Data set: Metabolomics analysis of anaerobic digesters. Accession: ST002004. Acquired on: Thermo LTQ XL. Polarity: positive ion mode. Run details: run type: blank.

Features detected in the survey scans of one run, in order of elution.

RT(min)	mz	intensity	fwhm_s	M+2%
23.18	251.185	5.8e3	5	-
23.19	60.057	8.6e3	8	-
23.21	397.294	7.1e3	11	-
23.22	123.091	3.1e5	7	-
23.25	326.067	1.1e4	24	-
23.25	81.044	1.0e4	10	-
23.25	471.935	7.0e3	9	-
23.25	111.066	5.8e3	14	-
23.27	60.044	3.6e5	5	-
23.27	547.402	6.9e3	9	-
23.27	356.352	5.9e3	21	-
23.28	164.103	2.8e4	12	-
23.28	164.129	7.0e3	10	-
23.30	274.237	6.1e3	11	-
23.33	123.091	2.9e5	5	-
23.33	114.091	1.7e4	37	-
23.33	164.127	6.8e3	12	-
23.33	325.069	6.7e3	7	-
23.34	118.086	1.0e5	16	-
23.34	59.062	5.5e3	9	-
23.36	288.117	9.5e3	19	-
23.36	247.209	7.7e3	29	-
23.36	182.031	6.8e3	5	-
23.36	95.024	5.6e3	24	-
23.37	163.968	5.4e3	8	-
23.39	526.430	6.7e3	30	-
23.39	397.295	4.9e3	5	-
23.40	164.117	3.0e4	15	-
23.40	60.057	8.3e3	23	-
23.40	251.185	5.5e3	5	-
23.42	382.027	5.7e3	8	-
23.42	61.047	5.3e3	15	-
23.43	193.143	6.7e3	8	-
23.45	96.921	6.9e3	15	-
23.46	207.159	9.2e3	17	-
23.46	164.122	8.7e3	15	-
23.46	56.049	7.4e3	6	-
23.46	262.201	6.4e3	25	-
23.46	243.287	5.5e3	13	-
23.48	164.125	8.3e3	6	-
23.48	419.276	6.6e3	19	-
23.49	123.091	2.5e5	16	-
23.49	81.044	1.0e4	28	-
23.51	112.895	2.5e4	121	-
23.53	328.320	9.0e3	26	-
23.53	345.170	6.7e3	18	-
23.53	547.402	6.4e3	17	-
23.53	82.052	6.1e3	21	-
23.54	286.108	1.3e4	10	-
23.54	415.324	8.9e3	26	-
23.54	267.172	8.7e3	51	-
23.54	199.188	6.3e3	15	-
23.56	74.096	6.3e4	10	-
23.56	81.988	2.4e4	31	-
23.56	326.067	1.3e4	26	-
23.57	465.733	5.4e3	5	-
23.59	146.093	1.5e4	9	-
23.59	164.121	7.3e3	15	-
23.60	325.072	1.5e4	22	-
23.60	164.140	1.3e4	18	-
23.60	195.122	8.8e3	46	-
23.60	60.044	5.3e3	5	-
23.63	286.119	2.6e4	4	-
23.63	286.122	8.8e3	10	-
23.63	150.094	8.8e3	43	-
23.63	100.112	4.9e3	6	-
23.66	397.295	6.3e3	6	-
23.68	104.107	6.4e3	20	-
23.69	165.109	2.0e5	7	-
23.69	117.113	8.5e4	44	-
23.69	74.096	7.4e4	12	-
23.69	96.921	6.9e3	42	-
23.69	67.029	6.7e3	8	-
23.71	164.079	1.3e4	17	-
23.71	496.420	5.7e3	26	-
23.72	88.075	8.4e4	26	-
23.72	176.139	5.2e4	106	-
23.72	207.159	7.3e3	20	-
23.74	123.091	2.8e5	9	-
23.75	165.109	2.3e5	19	-
23.75	118.086	1.2e5	81	-
23.75	399.999	1.2e4	25	-
23.75	288.117	9.2e3	45	-
23.75	262.201	6.0e3	7	-
23.77	192.141	2.8e4	52	-
23.77	112.895	2.2e4	14	-
23.77	326.067	1.1e4	24	-
23.77	286.122	1.0e4	10	-
23.78	164.102	1.9e4	5	-
23.78	372.347	8.9e3	45	-
23.80	222.163	1.6e4	8	-
23.80	81.044	9.3e3	14	-
23.80	79.029	7.0e3	9	-
23.81	287.116	8.2e4	28	-
23.81	164.049	1.1e4	33	-
23.81	95.060	7.0e3	15	-
23.81	193.142	6.3e3	11	-
23.83	268.103	1.1e4	16	-
23.83	59.061	9.8e3	13	-
23.84	123.091	2.7e5	13	-
23.84	199.188	5.4e3	7	-
23.87	164.107	5.2e4	15	-
23.87	286.248	8.2e3	15	-
23.87	80.993	7.3e3	17	-
23.87	571.221	6.3e3	7	-
23.87	100.112	5.6e3	16	-
23.89	143.081	5.2e3	20	-
23.90	166.114	1.4e4	20	-
23.90	164.140	8.7e3	14	-
23.92	101.071	1.1e5	77	-
23.92	302.305	1.3e4	44	-
23.92	194.727	5.0e3	14	-
23.94	146.094	9.8e3	38	-
23.94	95.024	8.6e3	59	-
23.94	164.121	8.1e3	7	-
23.95	155.154	6.5e3	13	-
23.97	124.095	8.5e3	10	-
23.97	67.029	5.4e3	20	-
23.98	455.347	1.1e4	23	-
24.00	83.060	9.6e3	33	-
24.00	114.893	7.4e3	16	-
24.00	131.081	6.7e3	21	-
24.01	81.987	2.1e4	12	-
24.01	473.931	5.2e3	18	-
24.03	372.347	7.9e3	40	-
24.03	251.185	6.4e3	18	-
24.03	118.116	4.9e3	23	-
24.06	326.068	1.1e4	23	-
24.06	286.122	8.7e3	12	-
24.07	165.109	2.1e5	5	-
24.07	325.073	1.5e4	14	-
24.09	119.089	7.5e3	26	-
24.09	382.028	7.3e3	10	-
24.09	452.393	6.0e3	23	-
24.10	114.892	1.2e4	59	-
24.10	56.049	7.5e3	30	-
24.10	424.364	5.3e3	6	-
24.12	196.952	7.2e3	22	-
24.15	95.060	5.7e3	9	-
24.15	300.201	5.7e3	11	-
24.15	468.389	5.3e3	10	-
24.16	60.044	3.3e5	6	-
24.16	356.352	7.3e3	34	-
24.18	168.122	5.6e3	15	-
24.19	325.072	1.1e4	12	-
24.22	74.096	7.9e4	66	-
24.22	164.106	4.3e4	7	-
24.22	419.276	7.4e3	21	-
24.22	77.071	5.7e3	23	-
24.24	165.109	1.7e5	8	-
24.24	117.113	1.0e5	69	-
24.24	81.044	1.2e4	28	-
24.24	289.113	6.1e3	11	-
24.24	207.159	5.6e3	13	-
24.25	81.987	1.8e4	39	-
24.25	199.188	6.6e3	7	-
24.25	400.001	6.2e3	5	-
24.25	143.081	5.5e3	10	-
24.29	251.185	7.2e3	26	-
24.30	325.073	1.4e4	6	-
24.30	224.128	6.2e3	22	-
24.30	158.153	5.1e3	6	-
24.32	193.143	6.0e3	16	-
24.35	164.106	3.7e4	6	-
24.35	146.094	1.2e4	24	-
24.35	114.893	5.8e3	11	-
24.35	346.163	5.6e3	5	-
24.36	207.159	7.2e3	29	-
24.38	104.107	7.0e3	42	-
24.38	168.122	5.2e3	17	-
24.39	164.125	5.4e3	27	-
24.39	233.078	5.0e3	8	-
24.41	83.060	1.1e4	14	-
24.41	512.415	6.5e3	15	-
24.41	289.113	6.0e3	11	-
24.42	77.071	6.6e3	6	-
24.44	286.108	8.0e3	12	-
24.44	263.178	6.3e3	11	-
24.44	380.337	5.4e3	11	-
24.45	164.140	9.6e3	26	-
24.45	164.079	9.1e3	35	-
24.45	67.029	6.4e3	13	-
24.45	346.162	5.6e3	18	-
24.47	288.117	8.7e3	25	-
24.47	371.298	6.3e3	6	-
24.47	164.092	5.3e3	13	-
24.48	60.044	3.4e5	9	-
24.48	473.931	5.1e3	6	-
24.50	408.367	5.2e3	11	-
24.51	267.172	6.7e3	48	-
24.51	143.081	6.5e3	11	-
24.56	131.081	6.2e3	6	-
24.58	60.044	3.4e5	8	-
24.58	81.044	6.7e3	8	-
24.58	397.294	5.5e3	14	-
24.59	325.072	1.4e4	10	-
24.59	411.322	1.1e4	16	-
24.59	328.320	7.5e3	27	-
24.61	163.132	5.3e3	15	-
24.61	204.995	5.2e3	10	-
24.62	471.934	5.2e3	21	-
24.64	286.118	2.0e4	9	-
24.65	114.091	1.5e4	51	-
24.65	164.118	8.3e3	8	-
24.65	150.094	7.0e3	8	-
24.67	287.116	7.1e4	40	-
24.67	268.098	9.8e3	20	-
24.73	164.114	2.1e4	6	-
24.74	81.987	1.7e4	30	-
24.74	281.189	6.1e3	13	-
24.76	124.087	6.8e3	7	-
24.81	60.044	3.3e5	6	-
24.84	326.065	1.1e4	7	-
24.90	60.044	3.3e5	5	-
